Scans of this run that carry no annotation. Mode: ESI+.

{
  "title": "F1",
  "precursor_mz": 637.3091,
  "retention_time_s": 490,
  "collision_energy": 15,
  "masses": [120.082, 129.103, 185.093, 222.124, 226.112, 226.117, 240.133, 631.636, 631.968, 637.308],
  "heights": [17, 99, 15, 16, 17, 22, 20, 16, 15, 100]
}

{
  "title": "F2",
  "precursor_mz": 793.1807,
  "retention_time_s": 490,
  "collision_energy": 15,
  "masses": [240.133, 677.046, 753.810, 754.368, 766.834, 769.002, 774.693, 781.216, 788.899, 791.640],
  "heights": [60, 52, 53, 62, 62, 100, 53, 73, 60, 66]
}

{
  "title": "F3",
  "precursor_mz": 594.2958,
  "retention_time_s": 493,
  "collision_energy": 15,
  "masses": [110.071, 120.082, 129.099, 133.060, 171.078, 266.152, 355.165, 442.188, 587.300, 590.868],
  "heights": [92, 100, 76, 67, 67, 74, 84, 67, 79, 76]
}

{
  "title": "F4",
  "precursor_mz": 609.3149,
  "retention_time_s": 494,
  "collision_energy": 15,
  "masses": [120.083, 129.103, 141.103, 155.082, 159.113, 197.133, 403.171, 426.191, 524.255, 587.772],
  "heights": [54, 100, 60, 58, 79, 53, 49, 50, 52, 57]
}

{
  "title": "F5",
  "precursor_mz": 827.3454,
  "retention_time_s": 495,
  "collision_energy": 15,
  "masses": [167.082, 187.107, 653.365, 758.535, 763.702, 770.036, 779.859, 803.419, 807.739, 824.429],
  "heights": [100, 84, 79, 66, 69, 88, 74, 65, 69, 81]
}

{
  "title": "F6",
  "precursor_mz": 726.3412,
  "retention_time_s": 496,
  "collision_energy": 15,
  "masses": [129.102, 361.208, 582.604, 665.480, 678.766, 698.101, 701.682, 707.523, 713.377, 720.465],
  "heights": [82, 71, 85, 73, 100, 73, 70, 96, 80, 82]
}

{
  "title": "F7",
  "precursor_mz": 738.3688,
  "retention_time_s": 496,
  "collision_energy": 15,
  "masses": [102.054, 129.103, 141.104, 169.097, 453.698, 488.212, 685.075, 710.324, 719.367, 736.129],
  "heights": [53, 100, 59, 62, 50, 49, 58, 53, 63, 85]
}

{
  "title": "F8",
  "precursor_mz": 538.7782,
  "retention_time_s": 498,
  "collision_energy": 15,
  "masses": [129.103, 139.089, 185.097, 213.084, 226.118, 254.122, 469.492, 480.215, 497.302, 513.275],
  "heights": [100, 16, 13, 16, 20, 11, 13, 12, 12, 16]
}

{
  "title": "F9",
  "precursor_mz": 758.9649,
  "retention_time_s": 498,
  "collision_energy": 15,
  "masses": [129.102, 133.061, 227.064, 710.313, 714.657, 728.183, 744.000, 755.426, 755.846, 756.363],
  "heights": [72, 58, 55, 59, 91, 73, 88, 57, 100, 56]
}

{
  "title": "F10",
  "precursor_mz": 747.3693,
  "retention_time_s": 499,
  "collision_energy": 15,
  "masses": [110.072, 341.181, 434.232, 653.608, 657.946, 729.101, 734.876, 737.927, 744.164, 747.366],
  "heights": [67, 100, 64, 82, 50, 61, 53, 58, 62, 93]
}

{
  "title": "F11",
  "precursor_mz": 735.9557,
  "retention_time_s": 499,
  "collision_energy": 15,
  "masses": [129.102, 625.049, 681.292, 713.320, 717.318, 723.912, 726.794, 727.292, 732.331, 735.963],
  "heights": [85, 84, 79, 83, 76, 81, 92, 78, 77, 100]
}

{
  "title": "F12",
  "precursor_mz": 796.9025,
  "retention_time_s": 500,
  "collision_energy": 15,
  "masses": [129.106, 708.768, 733.353, 755.061, 765.044, 768.898, 785.722, 789.396, 792.143, 796.899],
  "heights": [14, 13, 18, 15, 21, 15, 22, 15, 16, 100]
}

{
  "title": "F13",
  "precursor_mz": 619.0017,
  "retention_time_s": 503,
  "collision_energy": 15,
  "masses": [201.121, 279.160, 327.132, 498.977, 528.213, 572.039, 580.980, 598.646, 613.658, 618.998],
  "heights": [15, 12, 10, 11, 12, 15, 17, 12, 15, 100]
}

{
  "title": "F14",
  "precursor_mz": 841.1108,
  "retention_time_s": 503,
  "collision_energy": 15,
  "masses": [690.914, 736.148, 763.897, 772.397, 785.563, 794.058, 804.887, 833.783, 835.459, 836.785],
  "heights": [65, 81, 100, 67, 71, 65, 65, 91, 65, 86]
}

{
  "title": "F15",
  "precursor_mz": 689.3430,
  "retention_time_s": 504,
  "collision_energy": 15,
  "masses": [132.080, 155.079, 578.149, 614.507, 617.290, 639.332, 656.641, 661.007, 668.795, 689.335],
  "heights": [64, 65, 73, 62, 77, 88, 71, 100, 60, 62]
}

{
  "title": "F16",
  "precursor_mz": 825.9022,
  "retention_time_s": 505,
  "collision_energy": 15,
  "masses": [556.794, 653.344, 653.843, 747.317, 773.975, 793.358, 804.672, 806.671, 809.247, 817.401],
  "heights": [45, 100, 90, 44, 38, 46, 59, 41, 52, 64]
}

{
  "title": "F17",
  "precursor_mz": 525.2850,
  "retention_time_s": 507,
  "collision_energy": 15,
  "masses": [525.286],
  "heights": [100]
}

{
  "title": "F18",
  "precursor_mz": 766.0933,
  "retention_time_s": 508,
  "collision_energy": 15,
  "masses": [129.104, 226.120, 686.399, 722.345, 723.308, 725.979, 726.165, 746.084, 755.779, 766.087],
  "heights": [87, 33, 35, 37, 34, 36, 33, 33, 33, 100]
}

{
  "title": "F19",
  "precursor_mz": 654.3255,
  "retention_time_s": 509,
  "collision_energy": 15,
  "masses": [110.070, 129.103, 195.112, 406.171, 496.300, 628.340, 631.312, 631.889, 643.314, 654.330],
  "heights": [65, 100, 38, 38, 39, 79, 41, 44, 71, 64]
}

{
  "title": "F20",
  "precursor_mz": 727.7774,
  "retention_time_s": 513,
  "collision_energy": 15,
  "masses": [110.071, 129.102, 212.105, 568.058, 622.347, 647.286, 664.043, 665.909, 692.337, 714.599],
  "heights": [70, 100, 54, 90, 64, 62, 50, 51, 77, 62]
}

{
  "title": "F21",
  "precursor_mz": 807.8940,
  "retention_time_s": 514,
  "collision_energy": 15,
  "masses": [110.071, 461.087, 598.900, 623.330, 692.825, 694.980, 708.310, 764.689, 778.029, 807.884],
  "heights": [56, 61, 65, 88, 67, 60, 67, 79, 100, 60]
}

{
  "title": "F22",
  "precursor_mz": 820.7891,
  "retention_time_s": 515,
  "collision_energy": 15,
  "masses": [169.097, 185.093, 256.125, 256.134, 327.164, 469.240, 795.859, 806.334, 807.783, 818.897],
  "heights": [54, 100, 58, 47, 58, 57, 45, 72, 57, 44]
}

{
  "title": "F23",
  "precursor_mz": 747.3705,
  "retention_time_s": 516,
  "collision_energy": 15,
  "masses": [136.076, 244.128, 341.183, 633.979, 698.010, 719.075, 735.336, 737.820, 743.770, 744.345],
  "heights": [61, 69, 95, 55, 52, 55, 100, 52, 51, 72]
}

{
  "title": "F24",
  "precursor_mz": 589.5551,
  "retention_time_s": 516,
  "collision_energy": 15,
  "masses": [101.072, 110.070, 120.080, 136.078, 166.157, 226.119, 517.077, 550.506, 561.796, 582.650],
  "heights": [50, 89, 100, 69, 47, 57, 59, 63, 59, 51]
}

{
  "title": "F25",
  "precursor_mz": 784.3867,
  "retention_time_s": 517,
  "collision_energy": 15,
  "masses": [136.061, 211.141, 343.198, 654.357, 733.199, 750.187, 758.213, 765.207, 780.382, 784.385],
  "heights": [43, 16, 21, 16, 21, 19, 20, 16, 23, 100]
}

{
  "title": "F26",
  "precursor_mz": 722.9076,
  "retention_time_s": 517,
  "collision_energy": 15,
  "masses": [129.104, 583.702, 649.304, 670.867, 673.797, 674.242, 706.490, 708.959, 720.193, 721.221],
  "heights": [100, 28, 31, 29, 29, 27, 32, 28, 28, 34]
}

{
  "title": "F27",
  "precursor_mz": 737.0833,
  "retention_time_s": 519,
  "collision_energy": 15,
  "masses": [115.086, 129.100, 226.118, 694.904, 695.401, 723.006, 729.063, 729.380, 733.234, 737.079],
  "heights": [15, 22, 23, 36, 35, 15, 13, 22, 13, 100]
}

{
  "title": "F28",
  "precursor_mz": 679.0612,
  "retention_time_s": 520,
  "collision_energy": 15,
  "masses": [110.072, 120.080, 129.104, 245.094, 519.203, 632.813, 655.126, 658.283, 670.066, 679.056],
  "heights": [34, 100, 49, 38, 32, 35, 31, 71, 53, 44]
}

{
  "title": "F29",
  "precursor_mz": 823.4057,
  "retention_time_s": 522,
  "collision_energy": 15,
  "masses": [129.103, 185.090, 759.360, 762.392, 767.360, 779.938, 808.379, 809.393, 813.432, 823.413],
  "heights": [87, 77, 66, 83, 70, 70, 67, 65, 75, 100]
}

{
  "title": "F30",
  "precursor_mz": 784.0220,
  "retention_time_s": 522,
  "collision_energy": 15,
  "masses": [158.039, 186.034, 187.035, 285.098, 285.105, 370.189, 455.206, 568.281, 568.292, 639.325],
  "heights": [8, 100, 10, 8, 12, 11, 58, 9, 15, 25]
}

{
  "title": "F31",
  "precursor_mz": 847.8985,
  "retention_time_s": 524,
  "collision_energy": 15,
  "masses": [129.101, 226.120, 745.690, 752.847, 756.367, 810.046, 821.093, 833.825, 844.130, 847.898],
  "heights": [16, 8, 7, 9, 8, 12, 9, 7, 8, 100]
}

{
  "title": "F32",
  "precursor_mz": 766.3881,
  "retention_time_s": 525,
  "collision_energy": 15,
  "masses": [129.104, 734.539, 751.712, 752.051, 752.376, 752.390, 752.718, 755.354, 759.861, 766.396],
  "heights": [20, 17, 74, 100, 34, 19, 22, 22, 24, 54]
}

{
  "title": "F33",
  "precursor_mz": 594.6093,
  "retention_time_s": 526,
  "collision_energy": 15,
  "masses": [110.070, 120.082, 129.103, 213.084, 226.121, 238.123, 415.766, 574.708, 577.248, 588.945],
  "heights": [23, 17, 100, 26, 30, 17, 18, 16, 17, 23]
}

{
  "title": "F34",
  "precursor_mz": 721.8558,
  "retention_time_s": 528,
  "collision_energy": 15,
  "masses": [110.072, 129.102, 167.089, 201.088, 620.682, 638.146, 670.816, 700.021, 716.714, 718.917],
  "heights": [80, 93, 64, 68, 66, 69, 67, 77, 64, 100]
}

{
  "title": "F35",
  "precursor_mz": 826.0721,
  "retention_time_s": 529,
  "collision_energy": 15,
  "masses": [129.103, 667.442, 759.692, 759.702, 760.035, 763.569, 793.486, 793.639, 805.400, 826.074],
  "heights": [29, 32, 100, 33, 30, 35, 27, 33, 34, 35]
}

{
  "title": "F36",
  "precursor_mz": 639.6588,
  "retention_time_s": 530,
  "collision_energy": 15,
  "masses": [120.081, 129.103, 353.187, 527.045, 560.887, 570.868, 626.883, 632.375, 635.295, 635.329],
  "heights": [100, 93, 52, 89, 72, 53, 52, 55, 77, 82]
}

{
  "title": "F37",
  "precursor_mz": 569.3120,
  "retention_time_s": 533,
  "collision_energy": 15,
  "masses": [569.312],
  "heights": [100]
}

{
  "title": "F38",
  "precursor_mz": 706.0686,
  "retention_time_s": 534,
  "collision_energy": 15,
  "masses": [110.072, 120.081, 129.104, 136.074, 141.065, 226.118, 499.883, 646.049, 650.715, 656.326],
  "heights": [59, 65, 81, 63, 57, 64, 100, 59, 54, 59]
}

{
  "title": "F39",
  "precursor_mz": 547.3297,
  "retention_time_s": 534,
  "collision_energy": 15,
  "masses": [110.071, 129.102, 133.086, 169.060, 268.097, 398.716, 427.126, 460.987, 527.007, 530.975],
  "heights": [45, 46, 100, 28, 27, 43, 27, 27, 27, 30]
}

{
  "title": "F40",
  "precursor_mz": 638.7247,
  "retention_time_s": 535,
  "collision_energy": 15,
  "masses": [102.055, 110.071, 120.080, 136.075, 297.164, 555.684, 570.274, 574.271, 574.488, 593.900],
  "heights": [44, 62, 78, 93, 44, 43, 100, 51, 54, 63]
}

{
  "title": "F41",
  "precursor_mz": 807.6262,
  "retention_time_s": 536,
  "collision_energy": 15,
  "masses": [129.104, 461.082, 733.894, 751.388, 757.388, 760.401, 781.359, 792.784, 802.797, 807.622],
  "heights": [26, 46, 29, 22, 96, 22, 22, 23, 22, 100]
}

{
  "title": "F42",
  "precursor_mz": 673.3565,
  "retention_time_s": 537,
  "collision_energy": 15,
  "masses": [129.101, 136.078, 153.103, 544.025, 567.042, 568.040, 568.788, 588.263, 634.352, 649.322],
  "heights": [65, 31, 48, 31, 32, 100, 35, 45, 32, 31]
}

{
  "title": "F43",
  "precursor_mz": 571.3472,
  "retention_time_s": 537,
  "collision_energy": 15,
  "masses": [110.071, 197.091, 226.155, 378.705, 512.252, 535.973, 553.293, 558.324, 561.611, 571.343],
  "heights": [100, 81, 41, 47, 58, 39, 62, 44, 58, 81]
}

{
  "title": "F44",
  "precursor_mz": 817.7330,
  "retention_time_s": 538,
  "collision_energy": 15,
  "masses": [171.075, 705.596, 756.362, 756.885, 757.051, 757.385, 780.084, 780.404, 790.428, 816.197],
  "heights": [48, 50, 100, 40, 59, 55, 66, 40, 69, 43]
}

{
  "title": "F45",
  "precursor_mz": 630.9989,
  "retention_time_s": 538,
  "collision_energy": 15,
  "masses": [110.072, 120.082, 125.107, 129.103, 136.075, 198.131, 241.081, 534.586, 624.618, 630.996],
  "heights": [42, 49, 39, 53, 52, 39, 48, 36, 41, 100]
}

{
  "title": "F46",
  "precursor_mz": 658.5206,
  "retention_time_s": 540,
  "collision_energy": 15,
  "masses": [120.079, 129.102, 565.621, 568.802, 586.050, 586.063, 606.313, 606.542, 621.361, 652.509],
  "heights": [72, 99, 73, 78, 71, 71, 65, 58, 100, 58]
}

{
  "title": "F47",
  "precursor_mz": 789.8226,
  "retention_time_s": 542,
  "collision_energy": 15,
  "masses": [129.102, 271.143, 568.478, 590.186, 678.870, 694.353, 770.918, 782.620, 786.419, 789.821],
  "heights": [38, 39, 37, 38, 48, 47, 35, 37, 52, 100]
}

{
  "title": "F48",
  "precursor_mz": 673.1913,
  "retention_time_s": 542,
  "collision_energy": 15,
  "masses": [110.068, 129.103, 246.102, 568.537, 568.546, 572.107, 594.795, 651.027, 665.822, 670.309],
  "heights": [71, 100, 53, 65, 65, 54, 46, 48, 68, 48]
}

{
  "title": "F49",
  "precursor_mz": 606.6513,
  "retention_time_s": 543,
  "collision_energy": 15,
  "masses": [110.072, 129.102, 130.048, 167.085, 231.047, 241.132, 284.118, 461.686, 567.032, 572.206],
  "heights": [72, 91, 77, 51, 73, 50, 50, 54, 100, 63]
}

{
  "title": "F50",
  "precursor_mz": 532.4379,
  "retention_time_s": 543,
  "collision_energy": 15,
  "masses": [110.071, 169.137, 189.085, 289.180, 312.161, 353.154, 357.169, 485.765, 509.753, 517.927],
  "heights": [86, 75, 64, 63, 60, 65, 75, 92, 61, 100]
}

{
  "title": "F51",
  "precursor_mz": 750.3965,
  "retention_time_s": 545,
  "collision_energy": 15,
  "masses": [129.102, 692.354, 693.105, 694.440, 707.676, 730.341, 735.194, 737.227, 739.026, 750.405],
  "heights": [100, 32, 33, 56, 36, 57, 50, 41, 31, 36]
}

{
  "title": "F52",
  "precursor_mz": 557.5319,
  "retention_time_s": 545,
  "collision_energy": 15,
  "masses": [102.058, 120.082, 123.067, 129.064, 129.105, 140.074, 155.081, 195.113, 372.088, 382.123],
  "heights": [42, 100, 43, 33, 41, 46, 60, 34, 39, 36]
}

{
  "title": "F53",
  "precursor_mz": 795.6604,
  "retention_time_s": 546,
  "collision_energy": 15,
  "masses": [157.098, 199.104, 427.225, 685.639, 774.535, 775.344, 776.371, 788.370, 789.664, 795.657],
  "heights": [12, 19, 15, 14, 14, 12, 14, 18, 13, 100]
}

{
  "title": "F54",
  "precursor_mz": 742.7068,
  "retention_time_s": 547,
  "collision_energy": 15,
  "masses": [115.086, 129.102, 547.963, 584.307, 718.557, 724.334, 724.351, 738.009, 739.166, 742.712],
  "heights": [56, 52, 63, 47, 48, 69, 76, 53, 99, 100]
}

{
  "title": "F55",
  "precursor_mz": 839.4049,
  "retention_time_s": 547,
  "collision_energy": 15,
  "masses": [759.562, 774.547, 788.148, 810.400, 814.953, 820.154, 827.341, 828.379, 833.478, 837.690],
  "heights": [61, 100, 60, 59, 79, 75, 77, 76, 60, 62]
}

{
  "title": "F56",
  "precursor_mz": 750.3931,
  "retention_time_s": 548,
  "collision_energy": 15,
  "masses": [110.071, 167.080, 169.133, 633.957, 709.164, 726.377, 741.326, 741.354, 742.695, 743.835],
  "heights": [66, 60, 66, 62, 67, 76, 74, 87, 100, 80]
}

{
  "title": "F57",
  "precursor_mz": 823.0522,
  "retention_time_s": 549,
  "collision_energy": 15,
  "masses": [130.049, 451.230, 733.369, 744.862, 767.193, 797.370, 798.357, 806.956, 813.930, 823.053],
  "heights": [45, 43, 51, 47, 100, 45, 51, 78, 43, 77]
}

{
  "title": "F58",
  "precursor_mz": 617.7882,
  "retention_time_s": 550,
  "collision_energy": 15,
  "masses": [110.071, 115.085, 120.082, 129.102, 130.051, 213.085, 386.193, 445.241, 445.839, 559.578],
  "heights": [52, 40, 43, 100, 49, 41, 41, 44, 57, 58]
}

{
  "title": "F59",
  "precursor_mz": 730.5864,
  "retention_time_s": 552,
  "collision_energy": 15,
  "masses": [110.070, 129.103, 226.118, 601.062, 618.978, 700.292, 704.568, 710.820, 717.633, 726.891],
  "heights": [56, 100, 56, 64, 46, 41, 44, 46, 44, 43]
}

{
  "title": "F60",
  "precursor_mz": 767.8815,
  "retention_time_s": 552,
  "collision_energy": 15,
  "masses": [110.073, 506.749, 680.054, 693.007, 706.611, 717.853, 718.111, 732.350, 732.668, 758.104],
  "heights": [100, 55, 56, 55, 59, 74, 88, 85, 69, 78]
}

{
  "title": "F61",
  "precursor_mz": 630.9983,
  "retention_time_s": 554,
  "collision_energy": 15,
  "masses": [101.071, 102.055, 120.081, 129.103, 173.093, 489.241, 570.575, 582.640, 625.658, 630.998],
  "heights": [53, 48, 70, 100, 50, 45, 48, 41, 42, 88]
}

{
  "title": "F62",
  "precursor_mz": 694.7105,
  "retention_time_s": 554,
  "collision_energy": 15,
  "masses": [102.055, 110.071, 129.100, 363.294, 601.752, 618.316, 647.885, 683.964, 692.656, 694.707],
  "heights": [36, 39, 31, 33, 41, 40, 31, 39, 35, 100]
}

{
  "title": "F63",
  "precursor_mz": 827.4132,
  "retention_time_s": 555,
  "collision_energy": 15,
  "masses": [654.027, 731.801, 751.165, 764.040, 778.998, 792.006, 797.681, 804.818, 825.219, 825.753],
  "heights": [74, 64, 62, 87, 73, 100, 62, 78, 83, 71]
}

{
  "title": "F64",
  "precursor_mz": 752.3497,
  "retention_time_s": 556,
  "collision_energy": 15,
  "masses": [675.325, 675.830, 691.445, 720.341, 724.006, 724.338, 724.677, 748.024, 749.290, 752.357],
  "heights": [100, 48, 67, 41, 58, 47, 45, 33, 28, 55]
}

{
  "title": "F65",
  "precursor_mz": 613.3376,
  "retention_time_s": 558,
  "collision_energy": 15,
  "masses": [613.338],
  "heights": [100]
}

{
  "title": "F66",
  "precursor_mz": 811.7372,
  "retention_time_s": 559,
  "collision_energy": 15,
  "masses": [110.072, 120.080, 129.101, 199.112, 729.049, 774.059, 792.399, 796.771, 807.748, 811.746],
  "heights": [13, 21, 26, 17, 13, 14, 14, 14, 14, 100]
}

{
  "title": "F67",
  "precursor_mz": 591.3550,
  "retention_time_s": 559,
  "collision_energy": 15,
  "masses": [120.080, 133.088, 141.100, 421.285, 430.214, 438.167, 505.312, 511.608, 558.515, 563.849],
  "heights": [68, 48, 43, 44, 45, 41, 49, 58, 100, 66]
}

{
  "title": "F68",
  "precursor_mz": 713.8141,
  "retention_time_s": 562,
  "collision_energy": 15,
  "masses": [110.072, 120.080, 298.138, 521.255, 626.291, 664.834, 666.138, 679.127, 702.795, 713.817],
  "heights": [15, 12, 14, 10, 9, 10, 11, 9, 12, 100]
}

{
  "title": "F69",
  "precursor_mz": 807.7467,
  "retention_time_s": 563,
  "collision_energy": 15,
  "masses": [102.055, 120.081, 226.119, 596.569, 596.684, 655.543, 685.697, 800.090, 803.795, 807.746],
  "heights": [17, 17, 15, 15, 23, 16, 16, 15, 20, 100]
}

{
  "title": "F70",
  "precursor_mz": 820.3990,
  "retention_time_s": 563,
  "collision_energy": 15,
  "masses": [120.082, 129.105, 687.360, 769.293, 807.944, 808.736, 809.240, 817.414, 818.207, 820.392],
  "heights": [59, 86, 59, 65, 87, 77, 68, 61, 77, 100]
}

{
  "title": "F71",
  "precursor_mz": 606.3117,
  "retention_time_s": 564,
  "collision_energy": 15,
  "masses": [120.078, 120.082, 129.101, 136.074, 169.098, 195.113, 492.769, 572.769, 576.257, 606.306],
  "heights": [76, 54, 81, 60, 48, 48, 45, 70, 45, 100]
}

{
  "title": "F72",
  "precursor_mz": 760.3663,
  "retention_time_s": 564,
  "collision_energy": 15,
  "masses": [129.101, 607.615, 674.350, 692.870, 740.245, 744.592, 745.334, 747.138, 752.340, 760.368],
  "heights": [70, 63, 48, 44, 55, 51, 88, 47, 42, 100]
}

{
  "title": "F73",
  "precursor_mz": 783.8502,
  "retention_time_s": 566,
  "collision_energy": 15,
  "masses": [120.081, 129.102, 136.019, 226.118, 240.137, 695.300, 717.330, 717.829, 764.407, 783.851],
  "heights": [13, 30, 7, 16, 10, 7, 10, 8, 9, 100]
}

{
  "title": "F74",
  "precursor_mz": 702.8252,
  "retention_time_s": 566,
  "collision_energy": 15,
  "masses": [102.056, 120.083, 129.105, 130.049, 174.058, 237.133, 303.099, 612.306, 694.328, 697.977],
  "heights": [100, 58, 61, 72, 64, 45, 56, 54, 61, 64]
}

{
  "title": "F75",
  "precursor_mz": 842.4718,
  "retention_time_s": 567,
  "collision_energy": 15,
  "masses": [129.103, 141.102, 726.060, 748.300, 773.363, 800.142, 817.926, 819.707, 829.717, 833.570],
  "heights": [100, 46, 48, 93, 52, 46, 53, 54, 45, 59]
}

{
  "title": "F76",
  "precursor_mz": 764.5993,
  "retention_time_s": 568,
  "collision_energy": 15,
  "masses": [110.071, 129.102, 136.077, 618.814, 739.006, 741.024, 742.113, 757.382, 759.106, 761.379],
  "heights": [100, 81, 34, 38, 42, 34, 50, 44, 35, 41]
}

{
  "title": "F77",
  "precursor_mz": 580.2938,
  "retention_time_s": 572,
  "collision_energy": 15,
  "masses": [110.072, 120.080, 120.085, 126.055, 136.076, 183.151, 527.255, 552.574, 561.484, 565.648],
  "heights": [87, 100, 49, 73, 88, 61, 58, 51, 83, 58]
}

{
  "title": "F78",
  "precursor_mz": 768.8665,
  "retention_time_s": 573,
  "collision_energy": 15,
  "masses": [110.071, 120.082, 129.104, 171.112, 184.070, 345.179, 582.969, 741.973, 758.740, 766.553],
  "heights": [100, 76, 70, 43, 42, 68, 51, 74, 51, 71]
}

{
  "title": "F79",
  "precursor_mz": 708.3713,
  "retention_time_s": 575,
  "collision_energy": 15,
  "masses": [110.071, 120.079, 129.101, 129.104, 136.077, 235.118, 667.390, 670.362, 685.603, 708.370],
  "heights": [37, 15, 43, 28, 22, 26, 22, 21, 18, 100]
}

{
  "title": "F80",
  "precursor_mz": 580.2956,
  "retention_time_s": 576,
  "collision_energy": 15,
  "masses": [110.071, 120.081, 129.102, 235.122, 450.219, 492.565, 551.907, 572.837, 574.471, 577.267],
  "heights": [100, 65, 69, 40, 45, 45, 30, 32, 31, 32]
}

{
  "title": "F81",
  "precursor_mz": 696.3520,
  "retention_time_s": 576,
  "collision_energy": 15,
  "masses": [110.072, 126.056, 129.101, 129.105, 136.073, 136.078, 153.100, 585.308, 588.289, 696.358],
  "heights": [100, 33, 49, 61, 31, 29, 56, 41, 32, 68]
}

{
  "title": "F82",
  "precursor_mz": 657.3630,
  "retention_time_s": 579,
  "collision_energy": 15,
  "masses": [110.072, 120.081, 129.102, 136.074, 155.081, 227.102, 626.685, 647.338, 651.895, 657.362],
  "heights": [4, 2, 4, 2, 2, 2, 2, 2, 1, 100]
}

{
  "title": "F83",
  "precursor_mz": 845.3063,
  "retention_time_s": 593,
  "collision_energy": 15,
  "masses": [110.071, 120.080, 129.103, 130.049, 136.076, 169.132, 235.120, 831.923, 832.416, 843.381],
  "heights": [100, 40, 80, 28, 19, 26, 22, 20, 18, 26]
}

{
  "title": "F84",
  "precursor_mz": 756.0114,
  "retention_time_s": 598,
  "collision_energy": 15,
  "masses": [110.071, 120.082, 129.102, 136.076, 201.122, 209.091, 616.014, 644.349, 654.349, 746.317],
  "heights": [57, 59, 100, 31, 17, 18, 31, 18, 20, 18]
}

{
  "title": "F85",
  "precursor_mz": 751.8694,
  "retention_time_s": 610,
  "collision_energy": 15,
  "masses": [110.071, 120.081, 129.102, 136.076, 226.117, 226.156, 702.352, 711.846, 714.024, 750.059],
  "heights": [74, 77, 100, 33, 29, 19, 18, 24, 20, 22]
}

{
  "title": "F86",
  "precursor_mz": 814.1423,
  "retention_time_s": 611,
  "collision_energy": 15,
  "masses": [110.072, 120.083, 129.102, 136.075, 155.082, 167.081, 226.118, 644.354, 644.856, 720.589],
  "heights": [62, 23, 100, 36, 21, 21, 35, 24, 27, 24]
}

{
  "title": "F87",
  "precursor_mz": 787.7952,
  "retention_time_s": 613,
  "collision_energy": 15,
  "masses": [110.071, 120.081, 127.087, 129.103, 136.075, 155.083, 183.151, 235.119, 726.362, 769.863],
  "heights": [100, 54, 20, 90, 39, 25, 20, 21, 23, 20]
}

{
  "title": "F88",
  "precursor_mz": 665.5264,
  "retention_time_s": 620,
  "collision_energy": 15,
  "masses": [110.072, 120.081, 129.102, 136.073, 136.078, 183.149, 478.270, 481.757, 482.272, 588.347],
  "heights": [100, 99, 86, 31, 40, 23, 21, 25, 22, 24]
}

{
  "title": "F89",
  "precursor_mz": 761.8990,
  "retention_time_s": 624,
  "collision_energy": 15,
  "masses": [110.071, 111.983, 120.081, 129.102, 136.075, 143.083, 233.128, 482.265, 745.385, 761.908],
  "heights": [100, 21, 95, 58, 37, 20, 22, 20, 29, 40]
}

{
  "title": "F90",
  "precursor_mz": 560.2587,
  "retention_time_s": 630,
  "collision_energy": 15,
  "masses": [518.227, 519.225, 542.253, 560.259],
  "heights": [1, 1, 1, 100]
}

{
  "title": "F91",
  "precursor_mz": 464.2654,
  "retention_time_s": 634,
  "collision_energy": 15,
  "masses": [119.086, 126.021, 145.101, 147.118, 159.118, 172.121, 183.116, 209.135, 237.163, 464.259],
  "heights": [76, 72, 84, 89, 100, 95, 63, 62, 63, 62]
}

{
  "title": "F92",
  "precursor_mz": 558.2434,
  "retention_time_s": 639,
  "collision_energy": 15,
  "masses": [113.112, 136.165, 320.105, 384.452, 407.875, 520.230, 540.226, 540.243, 542.258, 558.245],
  "heights": [1, 2, 1, 1, 1, 1, 1, 2, 1, 100]
}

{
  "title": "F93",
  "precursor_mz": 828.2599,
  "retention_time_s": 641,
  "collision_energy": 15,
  "masses": [110.072, 120.081, 129.102, 136.076, 141.105, 159.076, 159.092, 258.146, 796.308, 821.095],
  "heights": [74, 100, 93, 66, 19, 19, 22, 29, 18, 19]
}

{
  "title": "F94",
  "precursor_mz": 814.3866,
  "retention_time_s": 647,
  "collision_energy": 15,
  "masses": [110.072, 120.082, 129.102, 136.076, 141.103, 159.091, 756.402, 774.024, 799.301, 806.182],
  "heights": [66, 100, 90, 50, 25, 32, 24, 23, 23, 23]
}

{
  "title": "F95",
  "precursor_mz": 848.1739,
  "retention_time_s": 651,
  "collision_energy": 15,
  "masses": [120.081, 185.129, 310.183, 365.178, 704.400, 711.378, 715.049, 772.918, 778.907, 833.395],
  "heights": [43, 48, 42, 43, 47, 46, 42, 56, 100, 43]
}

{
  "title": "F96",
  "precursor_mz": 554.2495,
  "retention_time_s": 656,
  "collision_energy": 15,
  "masses": [411.227, 429.240, 500.213, 501.219, 518.222, 518.235, 519.232, 536.234, 537.237, 554.244],
  "heights": [4, 7, 44, 18, 18, 6, 4, 34, 12, 100]
}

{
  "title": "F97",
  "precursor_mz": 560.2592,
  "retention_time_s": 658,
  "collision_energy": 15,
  "masses": [101.077, 118.969, 125.828, 146.817, 235.917, 389.263, 542.246, 542.258, 543.258, 560.261],
  "heights": [1, 1, 1, 1, 1, 2, 2, 2, 1, 100]
}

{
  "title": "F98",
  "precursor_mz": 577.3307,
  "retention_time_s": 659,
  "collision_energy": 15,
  "masses": [165.935, 184.070, 184.075, 237.162, 401.190, 502.230, 536.228, 536.238, 538.238, 577.330],
  "heights": [10, 6, 19, 6, 8, 9, 7, 13, 6, 100]
}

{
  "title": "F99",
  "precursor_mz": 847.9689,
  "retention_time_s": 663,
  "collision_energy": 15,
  "masses": [110.071, 120.081, 129.102, 136.076, 159.090, 738.294, 777.907, 808.592, 822.841, 839.603],
  "heights": [65, 86, 75, 100, 42, 46, 40, 34, 43, 45]
}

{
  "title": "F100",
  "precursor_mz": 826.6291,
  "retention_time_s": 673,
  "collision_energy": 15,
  "masses": [110.072, 120.082, 129.102, 136.075, 159.094, 600.317, 775.707, 811.693, 819.462, 823.438],
  "heights": [53, 67, 100, 80, 45, 46, 44, 52, 48, 46]
}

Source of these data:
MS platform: Waters SYNAPT G2-S
